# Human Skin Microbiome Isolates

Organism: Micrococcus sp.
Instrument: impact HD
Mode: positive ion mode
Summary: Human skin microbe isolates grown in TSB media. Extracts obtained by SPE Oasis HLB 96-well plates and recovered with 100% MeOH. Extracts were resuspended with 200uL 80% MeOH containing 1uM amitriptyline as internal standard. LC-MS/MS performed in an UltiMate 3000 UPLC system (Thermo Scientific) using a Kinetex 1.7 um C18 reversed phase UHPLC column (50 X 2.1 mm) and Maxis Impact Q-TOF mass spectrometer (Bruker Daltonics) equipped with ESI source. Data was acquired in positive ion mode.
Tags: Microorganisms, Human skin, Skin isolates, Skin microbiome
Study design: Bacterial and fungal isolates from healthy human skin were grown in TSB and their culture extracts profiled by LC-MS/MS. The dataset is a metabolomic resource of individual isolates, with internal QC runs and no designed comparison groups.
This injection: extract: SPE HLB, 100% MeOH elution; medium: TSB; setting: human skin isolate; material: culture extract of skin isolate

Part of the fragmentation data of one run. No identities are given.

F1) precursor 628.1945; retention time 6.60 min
73.0149 <5>
149.0226 <9>
167.0355 <13>
223.0475 <34>
224.0481 <12>
225.0281 <22>
266.9855 <14>
281.0381 <10>
284.9983 <29>
285.9993 <12>
286.9948 <7>
299.0512 <41>
300.0525 <16>
301.0456 <6>
341.0102 <6>
355.0612 <100>
356.0638 <29>
357.0589 <18>
358.0645 <5>
359.0202 <24>
360.0219 <10>
361.0189 <8>
371.0956 <12>
372.0947 <9>
373.0820 <7>
429.0834 <5>
430.0832 <5>
625.0350 <11>

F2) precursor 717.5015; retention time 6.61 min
187.0433 <2>
194.9846 <32>
278.1567 <2>
299.2520 <1>
500.1920 <2>
523.4703 <3>
524.4771 <2>
546.4507 <2>
551.5008 <4>
605.3807 <3>
606.3829 <2>
715.3735 <1>
717.5050 <100>

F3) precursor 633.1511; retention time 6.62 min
91.0279 <3>
194.9840 <4>
223.0453 <11>
236.1134 <6>
284.9999 <3>
286.9969 <3>
301.0439 <4>
355.0752 <5>
356.0684 <3>
357.0594 <13>
537.4857 <5>
633.1487 <100>

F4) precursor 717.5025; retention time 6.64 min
95.0563 <2>
109.0739 <4>
111.0531 <2>
187.0421 <8>
194.9845 <32>
299.2524 <2>
385.2459 <2>
387.2373 <2>
523.4686 <7>
551.4913 <3>
605.3790 <4>
715.4667 <2>
717.5047 <100>

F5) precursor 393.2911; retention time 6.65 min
281.1628 <5>
391.1719 <5>
391.1979 <5>
391.2774 <20>
393.2915 <100>

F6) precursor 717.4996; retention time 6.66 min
187.0406 <12>
194.9841 <45>
195.9885 <3>
278.1634 <3>
299.2463 <2>
385.2569 <3>
391.2803 <3>
395.1567 <2>
523.4658 <10>
524.4689 <2>
551.5034 <12>
605.3759 <7>
677.2850 <2>
715.4325 <2>
717.5048 <100>

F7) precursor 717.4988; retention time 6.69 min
187.0401 <16>
194.9841 <90>
299.2485 <6>
385.2498 <7>
523.4667 <12>
524.4769 <9>
545.4495 <6>
551.5007 <20>
605.3779 <6>
715.4244 <5>
717.5027 <100>

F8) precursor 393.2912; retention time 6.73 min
149.0006 <100>
150.0094 <6>
177.0655 <9>
203.0887 <6>
374.1836 <5>
391.2060 <6>
391.2733 <49>
393.2895 <81>

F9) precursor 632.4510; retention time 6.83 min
184.8716 <2>
197.0590 <1>
520.3205 <10>
521.3210 <4>
522.3506 <2>
534.3419 <1>
630.4385 <2>
632.4488 <100>

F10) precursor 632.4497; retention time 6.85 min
137.1085 <1>
171.0403 <2>
222.2530 <3>
355.0616 <2>
356.0568 <2>
408.1925 <1>
508.4001 <3>
520.3244 <8>
521.3309 <4>
522.3356 <6>
523.3348 <1>
629.4131 <1>
630.4359 <2>
632.4501 <100>

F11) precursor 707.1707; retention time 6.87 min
194.9852 <2>
223.0482 <4>
224.0475 <2>
225.0410 <1>
280.1047 <1>
284.9957 <1>
285.9977 <2>
299.0489 <3>
299.2466 <1>
300.0516 <2>
301.0516 <2>
302.0527 <1>
355.0648 <3>
356.0622 <4>
357.0600 <5>
358.0598 <2>
359.0250 <2>
360.0220 <1>
361.0156 <3>
373.0949 <1>
430.0862 <1>
431.0829 <1>
537.4858 <14>
538.4930 <4>
647.4606 <1>
704.5118 <4>
705.5014 <2>
707.1700 <100>

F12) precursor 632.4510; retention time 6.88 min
408.1950 <2>
503.2987 <3>
508.3911 <2>
509.3931 <2>
520.3174 <8>
521.3361 <2>
522.3339 <4>
534.3337 <1>
630.4271 <2>
632.4493 <100>

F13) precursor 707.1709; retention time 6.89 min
167.0355 <1>
223.0476 <4>
224.0490 <1>
225.0285 <2>
284.9993 <1>
285.9948 <1>
286.9919 <1>
287.9986 <1>
299.0516 <2>
300.0504 <2>
301.0501 <2>
341.0067 <1>
355.0606 <4>
356.0620 <3>
357.0576 <5>
358.0618 <2>
359.0224 <2>
360.0223 <1>
361.0171 <2>
371.0926 <1>
372.0904 <2>
373.0915 <1>
431.0798 <1>
537.4870 <8>
538.4874 <1>
646.4638 <2>
647.4707 <1>
707.1701 <100>

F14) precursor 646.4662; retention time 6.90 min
120.9397 <1>
194.9851 <2>
453.3924 <1>
524.4872 <1>
534.3360 <11>
535.3436 <4>
536.3550 <1>
545.4488 <1>
643.4050 <1>
644.4308 <1>
646.4654 <100>

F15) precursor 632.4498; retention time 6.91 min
121.0742 <2>
240.0729 <2>
476.3234 <2>
508.3945 <2>
520.3285 <11>
521.3257 <2>
522.3365 <7>
630.1965 <2>
632.4490 <100>

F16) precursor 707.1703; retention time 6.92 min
73.0139 <2>
149.0218 <2>
167.0344 <2>
223.0473 <4>
224.0464 <1>
225.0432 <2>
285.0008 <2>
285.9990 <1>
286.9983 <1>
299.0528 <5>
300.0488 <2>
301.0490 <2>
341.0121 <1>
355.0602 <4>
356.0608 <3>
357.0592 <5>
358.0610 <2>
359.0186 <3>
360.0172 <2>
361.0172 <4>
371.0862 <1>
373.0936 <1>
430.0815 <1>
537.4860 <8>
538.4905 <1>
646.4651 <3>
647.4733 <1>
707.1702 <100>

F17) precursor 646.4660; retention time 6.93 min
137.1100 <1>
194.9818 <2>
422.2144 <1>
517.3150 <1>
523.4793 <1>
534.3350 <10>
535.3392 <2>
536.3540 <1>
545.4577 <1>
551.4963 <1>
644.4305 <1>
646.4660 <100>

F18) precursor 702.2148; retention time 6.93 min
73.0144 <6>
149.0220 <6>
167.0339 <11>
223.0478 <47>
224.0487 <9>
225.0285 <20>
266.9867 <9>
281.0377 <15>
284.9973 <24>
285.9978 <7>
297.0712 <13>
299.0510 <42>
300.0524 <12>
341.0065 <13>
342.0093 <6>
355.0609 <100>
356.0615 <38>
357.0595 <18>
359.0203 <40>
360.0199 <13>
361.0186 <11>
371.0932 <22>
372.0948 <7>
373.0870 <9>
429.0825 <21>
430.0827 <8>
431.0824 <6>
646.4655 <9>

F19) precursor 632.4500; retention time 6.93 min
357.0626 <4>
520.3229 <11>
521.3328 <4>
522.3430 <4>
632.4497 <100>

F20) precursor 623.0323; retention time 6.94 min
178.0661 <5>
206.0643 <7>
224.0759 <7>
252.0725 <19>
269.9240 <4>
289.9314 <7>
290.9170 <4>
291.9273 <4>
329.9493 <5>
331.9447 <11>
351.9520 <7>
352.9377 <4>
353.9491 <5>
373.9547 <4>
393.9643 <22>
395.9596 <4>
413.9716 <12>
415.9662 <11>
455.9832 <19>
457.9811 <6>
475.9899 <20>
477.9854 <33>
478.9852 <4>
540.0042 <100>
541.0066 <9>
558.0154 <31>
559.0162 <4>
623.0317 <87>

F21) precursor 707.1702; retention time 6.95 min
223.0451 <3>
224.0533 <2>
225.0392 <2>
266.9886 <1>
281.0427 <1>
284.9983 <2>
285.9973 <1>
286.9955 <2>
299.0497 <5>
300.0515 <2>
301.0502 <3>
302.0500 <2>
341.0131 <1>
355.0600 <5>
356.0621 <4>
357.0591 <7>
358.0604 <2>
359.0204 <3>
359.0543 <1>
360.0223 <1>
361.0192 <3>
373.0870 <2>
431.0824 <2>
537.4846 <7>
538.4866 <2>
646.4657 <6>
647.4689 <4>
707.1700 <100>

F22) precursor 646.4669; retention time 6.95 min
194.9842 <1>
422.2098 <1>
453.3898 <1>
517.3112 <1>
523.4659 <1>
534.3376 <9>
535.3431 <2>
536.3473 <1>
646.4658 <100>

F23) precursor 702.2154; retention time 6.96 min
73.0118 <10>
91.0259 <9>
149.0204 <9>
167.0304 <9>
223.0464 <45>
224.0497 <8>
225.0302 <24>
266.9898 <8>
281.0436 <12>
284.9998 <31>
297.0709 <9>
299.0498 <59>
300.0518 <15>
301.0449 <11>
341.0075 <7>
355.0598 <100>
356.0607 <34>
357.0618 <19>
359.0201 <47>
360.0240 <12>
361.0195 <7>
371.0918 <16>
372.0941 <8>
429.0812 <26>
430.0789 <7>
431.0870 <8>
646.4683 <40>
647.4683 <13>

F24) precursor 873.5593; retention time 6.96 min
646.4694 <3>
647.4745 <2>
648.4714 <2>
873.5585 <100>

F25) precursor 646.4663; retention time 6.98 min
194.9828 <1>
422.2119 <1>
517.3145 <1>
523.4670 <1>
534.3376 <9>
535.3416 <2>
536.3499 <1>
646.4658 <100>

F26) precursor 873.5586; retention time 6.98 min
99.0188 <1>
212.1910 <1>
439.2266 <1>
646.4653 <3>
647.4634 <2>
648.4753 <1>
711.5010 <2>
873.5594 <100>

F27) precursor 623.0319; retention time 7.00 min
178.0660 <6>
181.0303 <5>
206.0643 <11>
224.0757 <9>
252.0726 <20>
269.9243 <5>
287.9365 <4>
289.9308 <8>
290.9162 <4>
331.9454 <12>
351.9526 <9>
353.9484 <5>
373.9564 <5>
393.9640 <22>
413.9714 <12>
415.9673 <13>
455.9837 <22>
457.9786 <8>
475.9897 <25>
477.9853 <41>
540.0046 <97>
541.0060 <10>
558.0151 <33>
623.0306 <100>

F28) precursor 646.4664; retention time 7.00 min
194.9846 <1>
404.1942 <1>
422.2058 <1>
517.3129 <1>
523.4629 <1>
534.3361 <9>
535.3427 <3>
536.3530 <1>
646.4658 <100>

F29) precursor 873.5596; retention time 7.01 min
646.4636 <4>
647.4702 <3>
873.5591 <100>

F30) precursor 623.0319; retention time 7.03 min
206.0643 <6>
224.0758 <6>
234.0603 <4>
252.0729 <12>
269.9233 <5>
287.9351 <5>
289.9312 <8>
329.9486 <5>
331.9447 <13>
351.9515 <10>
353.9489 <5>
373.9574 <5>
393.9637 <23>
395.9612 <5>
413.9707 <15>
415.9662 <13>
455.9832 <19>
457.9788 <6>
475.9897 <22>
477.9854 <37>
540.0040 <100>
541.0069 <9>
558.0147 <29>
623.0317 <93>

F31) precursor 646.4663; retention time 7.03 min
194.9831 <2>
404.1968 <1>
422.2097 <1>
437.1867 <1>
517.3193 <1>
523.4700 <1>
524.4694 <1>
534.3406 <8>
535.3354 <1>
536.3525 <1>
537.3470 <1>
643.4272 <1>
643.4907 <1>
644.0115 <1>
644.4310 <1>
646.4656 <100>

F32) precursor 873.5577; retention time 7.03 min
646.4564 <3>
873.5594 <100>

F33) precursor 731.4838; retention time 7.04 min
190.8840 <3>
194.9841 <100>
537.4868 <21>
538.4926 <8>
646.4685 <3>
729.4842 <4>
731.4858 <16>

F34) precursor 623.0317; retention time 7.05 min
252.0738 <5>
269.9253 <4>
289.9310 <7>
290.9163 <4>
331.9445 <10>
333.9409 <4>
351.9518 <10>
353.9478 <5>
373.9570 <4>
393.9648 <22>
413.9716 <15>
415.9658 <14>
455.9825 <18>
457.9780 <6>
475.9904 <22>
477.9853 <36>
540.0035 <100>
541.0061 <10>
558.0150 <33>
623.0314 <95>

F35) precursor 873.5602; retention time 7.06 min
646.4580 <4>
873.5578 <100>

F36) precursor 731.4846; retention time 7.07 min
176.9780 <3>
194.9845 <100>
281.0937 <3>
299.2440 <3>
537.4841 <20>
538.4940 <6>
559.4725 <3>
660.4843 <3>
731.4891 <17>

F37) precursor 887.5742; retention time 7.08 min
194.9863 <2>
370.2611 <1>
660.4886 <1>
887.5741 <100>

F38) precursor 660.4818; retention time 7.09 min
136.0371 <3>
184.8680 <2>
194.9882 <3>
495.2594 <6>
519.4361 <5>
534.3463 <4>
548.3471 <7>
551.3280 <5>
657.3713 <7>
657.4960 <2>
658.4921 <4>
660.4812 <100>

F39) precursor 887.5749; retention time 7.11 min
645.3480 <1>
885.5746 <1>
887.5737 <100>

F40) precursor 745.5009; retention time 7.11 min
123.0903 <2>
194.9843 <100>
195.9852 <5>
551.5018 <17>
552.5032 <9>
573.4808 <5>
742.5222 <2>
745.5031 <17>

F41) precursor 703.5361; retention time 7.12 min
84.9971 <12>
95.0563 <11>
96.9990 <7>
97.0734 <8>
109.0012 <17>
109.0739 <9>
111.0902 <10>
123.0904 <12>
125.1065 <8>
127.0140 <17>
128.0185 <6>
137.1100 <12>
145.0272 <41>
146.0338 <5>
151.1250 <10>
165.1442 <6>
207.1910 <16>
225.2032 <14>
237.0762 <11>
243.2171 <7>
282.0972 <5>
299.2466 <22>
300.2463 <5>
355.0609 <8>
369.2550 <100>
370.2600 <36>
387.2672 <33>
388.2722 <12>

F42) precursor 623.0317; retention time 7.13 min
125.9663 <4>
287.9379 <4>
289.9311 <7>
290.9148 <4>
331.9447 <10>
351.9514 <9>
373.9564 <4>
393.9641 <22>
395.9597 <4>
413.9715 <14>
415.9672 <13>
455.9822 <18>
457.9796 <6>
475.9890 <22>
477.9865 <35>
540.0041 <100>
541.0063 <10>
558.0151 <32>
623.0325 <95>

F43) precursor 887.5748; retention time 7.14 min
389.2751 <1>
645.3547 <1>
717.4712 <1>
887.5754 <100>

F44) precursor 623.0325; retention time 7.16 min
289.9305 <8>
311.9364 <4>
329.9461 <5>
331.9440 <13>
351.9517 <9>
353.9477 <5>
373.9591 <5>
393.9642 <23>
395.9599 <5>
413.9714 <16>
415.9669 <13>
455.9825 <21>
457.9805 <6>
475.9893 <23>
477.9858 <42>
478.9839 <4>
540.0042 <100>
541.0047 <9>
558.0149 <33>
623.0314 <100>

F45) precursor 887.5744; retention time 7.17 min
194.9854 <1>
370.2602 <1>
438.1952 <1>
645.3445 <1>
660.4821 <1>
885.5923 <1>
887.5737 <100>

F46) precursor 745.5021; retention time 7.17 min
109.0721 <3>
176.9708 <2>
194.9843 <100>
195.9877 <2>
551.5007 <23>
552.5079 <7>
573.4877 <5>
574.4825 <3>
745.4998 <11>

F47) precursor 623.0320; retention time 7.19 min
125.9666 <4>
269.9249 <5>
287.9363 <4>
289.9306 <7>
290.9145 <5>
291.9269 <4>
329.9459 <4>
331.9443 <13>
333.9398 <5>
349.9568 <4>
351.9515 <9>
353.9472 <6>
393.9645 <23>
395.9616 <4>
413.9710 <13>
415.9662 <15>
455.9829 <17>
457.9779 <7>
475.9899 <22>
477.9855 <36>
478.9821 <4>
540.0036 <100>
541.0068 <9>
558.0144 <32>
623.0321 <91>

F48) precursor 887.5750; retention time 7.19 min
369.2575 <1>
645.3475 <1>
887.5745 <100>

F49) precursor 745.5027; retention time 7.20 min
194.9845 <100>
195.9880 <7>
196.9936 <3>
299.0506 <3>
301.0470 <2>
417.0267 <2>
551.5063 <18>
552.5007 <11>
553.5111 <2>
573.4790 <5>
745.5016 <16>

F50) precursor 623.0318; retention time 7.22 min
269.9240 <5>
289.9311 <7>
290.9159 <4>
309.9427 <4>
329.9489 <5>
331.9446 <14>
333.9425 <4>
351.9510 <9>
353.9472 <4>
393.9640 <24>
395.9606 <5>
413.9713 <17>
415.9670 <14>
455.9832 <20>
457.9779 <7>
475.9898 <21>
477.9855 <40>
478.9825 <4>
540.0049 <100>
541.0050 <9>
558.0140 <31>
623.0316 <91>

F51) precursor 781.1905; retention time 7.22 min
149.0212 <4>
223.0469 <6>
224.0500 <2>
225.0422 <3>
283.0363 <2>
284.9969 <3>
285.9991 <3>
286.9941 <2>
299.0486 <5>
300.0527 <5>
301.0481 <3>
355.0621 <17>
356.0630 <13>
357.0611 <12>
358.0601 <5>
359.0196 <6>
360.0175 <3>
361.0183 <5>
362.0206 <2>
371.1011 <3>
372.0996 <6>
373.0893 <5>
416.0268 <2>
431.0870 <5>
432.0832 <2>
447.1136 <2>
779.5993 <2>
781.1896 <100>
